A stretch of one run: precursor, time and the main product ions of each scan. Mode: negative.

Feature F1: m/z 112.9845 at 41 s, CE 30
68.9945/100
85.8598/59
98.2509/57
52.9123/56
98.7424/53

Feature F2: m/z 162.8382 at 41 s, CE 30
162.8384/100
61.9870/28
116.9194/1

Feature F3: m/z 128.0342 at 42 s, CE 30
128.0342/100
84.0445/2
71.8920/2
68.6170/2
55.3303/2
118.7725/2
121.2183/2
86.3522/2

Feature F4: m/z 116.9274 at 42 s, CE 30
116.9274/100
99.9246/19
73.0283/3
60.9368/1

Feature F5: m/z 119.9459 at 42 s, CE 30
61.9870/100
63.1907/3
72.0119/3
51.1930/3
50.5629/2

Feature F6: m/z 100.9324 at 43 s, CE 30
100.9324/100
73.0281/2
59.0125/1
98.0496/1
60.9361/1

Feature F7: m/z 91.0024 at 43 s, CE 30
52.6701/100
51.3030/98
64.4030/95
63.2822/91

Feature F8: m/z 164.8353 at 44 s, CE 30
164.8356/100
121.0288/11
61.9871/6
87.0078/1
75.0072/1

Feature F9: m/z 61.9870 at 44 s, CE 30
61.9870/100

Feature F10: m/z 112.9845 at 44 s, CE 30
73.7952/100
82.6551/99

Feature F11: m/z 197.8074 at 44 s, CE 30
197.8075/100
162.8383/84
160.8414/32
61.9872/4
141.9117/3
153.8995/3
103.9194/2

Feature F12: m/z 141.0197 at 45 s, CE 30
114.0086/100
141.0195/77
65.0132/15

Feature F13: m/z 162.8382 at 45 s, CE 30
162.8383/100
61.9870/28
116.9197/1

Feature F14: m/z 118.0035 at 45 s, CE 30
118.0037/100
100.9248/9
65.9973/5
60.0147/3
62.0919/2

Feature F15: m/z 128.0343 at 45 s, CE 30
128.0343/100
97.6285/2
83.5516/2
119.4970/2
55.4897/2
73.2014/2

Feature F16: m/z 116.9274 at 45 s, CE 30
116.9275/100
99.9246/17
73.0282/1
89.0130/1
90.0164/1

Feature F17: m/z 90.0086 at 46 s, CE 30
90.0085/100

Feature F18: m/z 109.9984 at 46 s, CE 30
109.9985/100
64.0054/80
51.0800/2
74.9559/2

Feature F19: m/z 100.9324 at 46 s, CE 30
84.9500/100

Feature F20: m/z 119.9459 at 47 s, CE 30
61.9871/100
88.5912/12
63.7798/9
84.9272/9

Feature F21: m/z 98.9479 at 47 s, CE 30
98.9478/100
82.9529/5

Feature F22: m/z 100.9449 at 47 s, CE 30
100.9449/100
84.9500/5

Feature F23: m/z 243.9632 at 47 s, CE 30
98.9479/100

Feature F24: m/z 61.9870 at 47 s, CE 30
61.9870/100

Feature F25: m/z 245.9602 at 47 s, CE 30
98.9479/100
100.9449/100

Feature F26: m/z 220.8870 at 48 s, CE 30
98.9479/100
220.8869/5

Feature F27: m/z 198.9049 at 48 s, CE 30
98.9479/100

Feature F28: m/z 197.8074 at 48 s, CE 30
197.8075/100
162.8383/95
160.8413/34

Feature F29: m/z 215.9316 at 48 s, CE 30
98.9479/100

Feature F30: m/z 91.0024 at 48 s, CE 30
51.6136/100
71.7337/99

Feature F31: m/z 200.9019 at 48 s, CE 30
100.9450/100
98.9479/98

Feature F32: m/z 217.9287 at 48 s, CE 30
100.9450/100
98.9478/98
134.8937/3

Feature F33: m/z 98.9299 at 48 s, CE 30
82.9529/100

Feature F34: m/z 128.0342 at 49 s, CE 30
128.0342/100

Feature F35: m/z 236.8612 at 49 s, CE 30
98.9479/100

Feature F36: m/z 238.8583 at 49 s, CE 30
98.9479/100
100.9450/71
116.9274/4

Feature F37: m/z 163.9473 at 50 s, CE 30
83.9901/100
163.9473/7

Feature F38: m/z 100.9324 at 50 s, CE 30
84.9500/100

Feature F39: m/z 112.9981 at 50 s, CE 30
85.0030/100
112.9982/72
97.7430/16
85.0280/16
93.1374/16
69.4311/16

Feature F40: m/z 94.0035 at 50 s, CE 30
94.0035/100
64.0054/45
51.4930/2
74.2439/2
58.9293/2

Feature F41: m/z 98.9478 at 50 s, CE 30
98.9479/100
82.9530/5

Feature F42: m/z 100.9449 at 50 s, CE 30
100.9449/100
84.9499/5

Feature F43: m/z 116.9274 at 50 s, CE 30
116.9275/100
99.9246/18
73.0282/2
102.1011/1

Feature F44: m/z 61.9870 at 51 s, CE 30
61.9870/100

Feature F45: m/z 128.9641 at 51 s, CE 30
56.9791/100
128.9642/84

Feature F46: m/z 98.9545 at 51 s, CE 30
98.9544/100
82.9529/5

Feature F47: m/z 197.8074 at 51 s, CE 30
197.8075/100
162.8383/86
160.8414/33
61.9870/3
153.8993/2

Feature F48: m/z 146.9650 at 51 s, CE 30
61.9870/100
102.9479/23
87.9243/7
60.8900/6
58.9576/6
71.9548/5
127.8899/5

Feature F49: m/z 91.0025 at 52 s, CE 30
74.9895/100
67.7556/28
61.6222/25
66.5817/23

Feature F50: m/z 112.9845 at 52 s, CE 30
107.0318/100
91.7694/87
92.6338/87
91.4907/79
106.5142/79
70.9071/79
93.1621/79

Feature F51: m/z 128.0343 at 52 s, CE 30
128.0343/100
125.2790/2
82.0289/2
124.2221/2
57.3217/2

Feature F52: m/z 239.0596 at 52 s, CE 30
223.0281/100
91.0209/8

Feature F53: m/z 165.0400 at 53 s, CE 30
149.0087/100
165.0401/36
121.0280/4
74.9895/4
92.9999/4
61.9870/3

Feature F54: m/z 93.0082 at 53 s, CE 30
93.0082/100
65.0132/40
65.9972/13
64.0054/3

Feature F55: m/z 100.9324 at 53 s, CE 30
100.9325/100
84.9499/2
73.0284/1
90.1194/1

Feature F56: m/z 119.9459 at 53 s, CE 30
61.9870/100
103.4981/3
55.7237/3
51.7824/3
53.5414/2

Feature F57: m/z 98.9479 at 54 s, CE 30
98.9478/100
82.9529/6

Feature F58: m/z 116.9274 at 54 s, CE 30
116.9274/100
99.9247/16
73.0282/3

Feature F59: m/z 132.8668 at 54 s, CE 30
132.8668/100
115.0025/6
71.0127/2
125.0977/1

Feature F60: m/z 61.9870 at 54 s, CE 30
61.9870/100

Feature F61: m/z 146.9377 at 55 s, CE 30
61.9870/100
102.9475/16
87.9238/5
120.0182/3

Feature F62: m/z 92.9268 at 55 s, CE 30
65.0132/100
65.9972/30
64.0054/8
92.9269/7

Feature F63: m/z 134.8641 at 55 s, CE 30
134.8644/100
114.9775/1
62.2035/1

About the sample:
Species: Arabidopsis thaliana
MS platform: Thermo Q Exactive HF hybrid Orbitrap
Run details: material: plant tissue; method: HILIC amide, negative mode
Data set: Arabidopsis Nit1 knockout metabolomics
Repository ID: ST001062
